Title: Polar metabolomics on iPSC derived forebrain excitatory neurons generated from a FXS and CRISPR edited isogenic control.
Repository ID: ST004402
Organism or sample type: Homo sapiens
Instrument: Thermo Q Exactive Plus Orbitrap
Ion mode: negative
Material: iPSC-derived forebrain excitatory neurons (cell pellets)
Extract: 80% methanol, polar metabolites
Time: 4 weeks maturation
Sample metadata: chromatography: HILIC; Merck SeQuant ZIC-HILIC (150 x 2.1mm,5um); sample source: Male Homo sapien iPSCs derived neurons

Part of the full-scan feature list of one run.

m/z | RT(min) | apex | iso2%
195.085 | 13.37 | 4.4e4 | -
114.935 | 13.39 | 4.6e4 | -
154.946 | 13.39 | 3.9e4 | -
121.028 | 13.42 | 2.2e5 | -
123.901 | 13.42 | 1.2e5 | -
105.935 | 13.42 | 9.9e4 | -
125.899 | 13.42 | 5.1e4 | -
76.003 | 13.42 | 4.8e4 | -
71.012 | 13.42 | 3.4e4 | -
117.020 | 13.44 | 8.6e4 | -
84.019 | 13.44 | 4.3e4 | -
97.003 | 13.44 | 3.8e4 | -
197.083 | 13.44 | 3.1e4 | -
187.081 | 13.44 | 3.0e4 | -
207.088 | 13.46 | 3.3e4 | -
121.059 | 13.46 | 3.0e4 | -
82.945 | 13.51 | 1.6e5 | -
74.992 | 13.59 | 1.2e5 | -
122.966 | 13.59 | 3.2e4 | -
139.006 | 13.59 | 3.0e4 | -
199.133 | 13.63 | 3.1e4 | -
158.046 | 13.68 | 1.8e5 | -
188.057 | 13.68 | 1.7e5 | -
117.020 | 13.68 | 1.6e5 | -
147.030 | 13.68 | 1.4e5 | -
176.046 | 13.68 | 1.4e5 | -
191.057 | 13.68 | 1.3e5 | -
241.084 | 13.68 | 1.2e5 | -
172.051 | 13.68 | 1.1e5 | -
155.035 | 13.68 | 1.1e5 | -
211.073 | 13.68 | 1.0e5 | -
169.051 | 13.68 | 1.0e5 | -
158.071 | 13.68 | 1.0e5 | -
185.046 | 13.68 | 1.0e5 | -
143.035 | 13.68 | 9.6e4 | -
255.100 | 13.68 | 8.8e4 | -
134.071 | 13.68 | 8.8e4 | -
176.057 | 13.68 | 8.5e4 | -
232.084 | 13.68 | 8.4e4 | -
182.046 | 13.68 | 8.4e4 | -
